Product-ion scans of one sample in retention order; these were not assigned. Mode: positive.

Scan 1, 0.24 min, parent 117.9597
58.0659 97
59.0738 100

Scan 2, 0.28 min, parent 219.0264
82.9455 100
90.9772 23
144.1021 12
159.0502 2

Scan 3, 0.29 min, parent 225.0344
62.9825 8
96.9223 18
98.9195 21
104.9928 100
116.9927 18
135.0031 10
137.0687 2
138.0527 3
164.9201 3
164.9304 9
165.0136 4
207.1218 3

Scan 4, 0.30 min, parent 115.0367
70.0658 100
97.0766 5
115.0371 23

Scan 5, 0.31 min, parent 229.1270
58.0659 2
60.0816 3
62.9825 3
70.0658 18
80.9485 8
90.9772 14
92.9814 6
98.0580 9
100.9176 5
112.8963 5
136.0484 100
142.0864 16
154.0589 87
161.0187 10
170.9884 4

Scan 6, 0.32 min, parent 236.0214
62.9825 2
82.9454 4
96.9224 3
98.9195 6
120.0036 23
134.0187 6
158.0189 2
162.0501 4
176.0430 14
176.0660 100
178.0251 7
178.0656 3

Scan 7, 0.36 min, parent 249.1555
80.9485 8
90.0555 2
118.0866 100
119.0193 2
129.0036 3
132.0771 6
143.0191 3
147.0141 3
189.0247 4
191.0407 33
191.0770 22

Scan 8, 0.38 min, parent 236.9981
62.9825 25
80.9485 2
84.0812 3
103.0135 21
131.0081 4
132.9875 100
146.0600 5
147.0030 12
148.9353 2
156.9875 5
162.1128 6
174.9984 3
176.9774 2
177.0252 4
177.0594 6
178.9461 11
190.9929 2
218.9878 5
236.9983 66

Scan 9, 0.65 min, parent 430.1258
67.0549 4
85.0289 3
86.0971 2
120.0813 4
141.0102 69
142.0782 3
146.0245 2
157.0049 5
177.0471 4
179.0273 2
181.0044 2
188.0832 5
195.0577 30
218.0531 2
223.0299 4
223.0521 100
254.0944 3
264.0548 2
394.2671 2
430.1270 16

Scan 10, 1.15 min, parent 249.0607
55.0552 4
55.9352 9
59.0123 3
67.0551 8
69.0708 4
81.0705 8
84.9605 5
85.0295 4
95.0862 6
105.0704 7
107.0857 5
109.1014 5
117.9880 6
118.0325 11
133.1019 4
146.9618 5
176.9724 7
189.0268 3
194.9443 12
231.1403 4
239.1272 4
249.0616 100

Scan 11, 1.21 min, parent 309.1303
67.0549 6
84.0449 6
84.0815 15
130.0503 9
193.0648 6
208.0066 11
217.0054 6
249.0622 7
309.1312 100

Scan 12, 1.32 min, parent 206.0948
118.0657 9
119.0688 22
131.0688 2
132.0812 2
133.0845 7
143.0686 3
144.0762 4
145.0845 15
146.0601 18
147.0637 66
160.0955 8
171.0636 6
188.0710 3
189.0742 100

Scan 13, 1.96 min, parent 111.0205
55.0551 5
56.9656 9
60.0452 4
68.0083 2
68.0503 2
77.0134 5
78.9995 3
79.0187 2
82.0532 3
83.0499 4
83.0610 8
87.0048 2
88.0048 100
93.0704 3
94.0295 3
97.0101 67
106.0153 5

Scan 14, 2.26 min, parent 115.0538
59.0500 16
69.0706 18
70.0657 10
87.0445 24
87.0495 6
115.0548 100

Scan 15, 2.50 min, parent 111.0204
55.0550 3
68.0502 4
78.9995 5
82.0532 2
83.0611 4
88.0049 100
93.0704 2
94.0294 3
97.0101 64
106.0150 6
111.0207 6

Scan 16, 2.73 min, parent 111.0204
78.9995 4
88.0048 100
97.0100 62
106.0152 4
111.0206 5

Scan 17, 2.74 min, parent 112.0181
59.9311 2
69.9852 2
79.9970 5
88.0050 5
89.0025 100
97.0100 4
98.0078 67
101.0117 3
107.0129 5
112.0182 6

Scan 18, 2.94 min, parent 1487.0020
104.1074 64
110.0717 2
125.0001 21
184.0735 100
313.2730 3
478.3292 7
496.3400 86
599.4404 6
991.6718 80

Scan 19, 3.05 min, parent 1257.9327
98.9846 4
104.1074 18
125.0000 22
184.0735 100
524.3715 17
734.5690 24
1257.9354 12

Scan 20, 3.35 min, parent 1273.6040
91.0549 3
105.0704 2
141.0701 4
147.1170 13
151.0155 2
159.0810 2
163.0157 2
175.0159 4
184.0735 2
227.0474 3
239.0468 6
337.0237 35
393.0865 16
469.1174 10
525.1810 16
581.2432 47
637.3052 100

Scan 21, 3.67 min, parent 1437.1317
104.1074 3
125.0001 19
184.0736 100
703.5744 9
734.5692 12
917.6353 3
1437.1362 10

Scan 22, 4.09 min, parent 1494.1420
104.1075 3
125.0001 21
184.0736 100
185.0771 4
734.5692 14
735.5718 3
759.5729 3
760.5832 16
1494.1449 26

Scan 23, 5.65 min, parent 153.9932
71.9410 18
79.9972 4
80.9958 8
89.0025 36
90.0013 82
92.0058 6
98.0078 17
99.0066 38
101.0115 48
102.0113 5
110.0166 9
112.0184 35
112.9672 16
113.0171 100
117.9599 16
118.9598 6
119.9574 24
120.9657 4
122.0226 5
130.9780 4
133.0327 3
135.9703 6
136.9710 3
137.9679 11
140.9756 3
142.9732 6
143.9813 2
153.9933 3

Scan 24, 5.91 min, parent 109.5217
72.9378 3
77.9994 13
86.0070 5
87.0046 100
90.9482 2
96.0098 12
98.0142 5

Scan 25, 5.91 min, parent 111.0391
57.9355 2
78.9994 4
88.0048 100
97.0101 58
106.0152 3

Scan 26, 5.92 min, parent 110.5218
72.9378 5
77.9994 11
78.9995 5
87.0046 98
88.0048 100
90.9482 3
96.0098 11
97.0101 58
99.0138 5
106.0151 3

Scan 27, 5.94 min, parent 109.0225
65.9928 2
67.0549 6
70.9424 4
71.9409 4
74.9983 8
77.0017 11
81.0706 3
86.0070 100
88.9529 3
89.0085 3
95.0122 12
98.0140 28
109.0228 11

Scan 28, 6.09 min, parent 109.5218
72.9377 3
77.9994 12
86.0070 3
87.0047 100
96.0099 13

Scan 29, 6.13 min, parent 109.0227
70.9424 3
74.9983 3
77.0017 13
86.0070 100
88.9529 2
95.0123 11
98.0139 5

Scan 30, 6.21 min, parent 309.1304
59.0501 4
59.9312 17
69.1010 3
72.9378 5
84.9603 10
113.9642 9
141.9595 6
159.9698 5
177.8372 3
199.8708 5
201.8869 6
219.8973 7
221.9068 4
257.8769 26
280.8928 7
285.8703 17
309.1309 100

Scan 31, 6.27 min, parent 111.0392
56.9656 5
60.0452 3
78.9993 4
87.0047 12
88.0048 100
96.0099 2
97.0101 55
99.0137 2
106.0153 3

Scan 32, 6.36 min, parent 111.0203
56.9656 4
60.0452 2
72.9379 2
77.9994 2
78.9995 4
87.0047 25
88.0048 100
96.0097 3
97.0101 59
99.0143 4
106.0152 3

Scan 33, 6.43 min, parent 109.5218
72.9377 3
77.9994 11
86.0070 2
87.0046 100
96.0099 13

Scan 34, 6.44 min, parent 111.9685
70.9425 19
77.0135 3
79.9970 5
84.0814 2
88.0048 8
88.9530 5
89.0025 100
97.0101 4
98.0078 66
107.0130 4
111.9688 3

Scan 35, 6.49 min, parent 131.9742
69.0706 4
71.9300 4
72.9306 4
72.9377 5
78.9978 2
86.0606 3
86.0971 100
89.9405 2
90.9038 20
90.9410 3
97.0081 4
99.0039 24
107.9510 3
108.9515 4
113.9641 3
122.0196 47
125.9612 2
126.9620 3

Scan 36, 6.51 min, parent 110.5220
72.9378 5
77.9994 12
87.0047 100
88.0048 27
90.9483 3
96.0099 11
97.0101 13

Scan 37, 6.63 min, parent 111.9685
70.9425 28
77.0136 3
79.9972 2
84.0814 3
88.0049 8
88.9530 10
89.0025 100
97.0100 5
98.0078 64
107.0129 3
111.9687 5

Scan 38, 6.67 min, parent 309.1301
59.9311 20
72.9374 4
81.0705 5
84.9600 11
86.1170 4
108.9861 4
113.9639 11
141.9584 8
159.9688 6
199.8702 6
208.8833 8
219.8970 8
220.9019 4
226.8944 5
236.8772 7
254.8878 5
257.8770 23
274.1708 5
285.8718 13
309.1306 100

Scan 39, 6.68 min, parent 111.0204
56.9657 5
60.0452 3
78.9995 2
83.0611 2
87.0047 14
88.0048 100
96.0099 2
97.0101 61
106.0154 3

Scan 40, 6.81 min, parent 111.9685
56.9656 3
70.9425 43
77.0133 3
79.9971 4
84.0813 4
88.0048 7
88.9529 15
89.0025 100
97.0101 5
98.0078 65
107.0129 5
111.9688 6

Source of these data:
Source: Mus musculus
MS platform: Q Exactive Plus
Extract: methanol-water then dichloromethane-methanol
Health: healthy
Method: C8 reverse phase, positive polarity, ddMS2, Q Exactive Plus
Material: plasma
Latitude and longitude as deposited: 35.19 N, 97.44 W
Treatment: uninfected control
Dataset: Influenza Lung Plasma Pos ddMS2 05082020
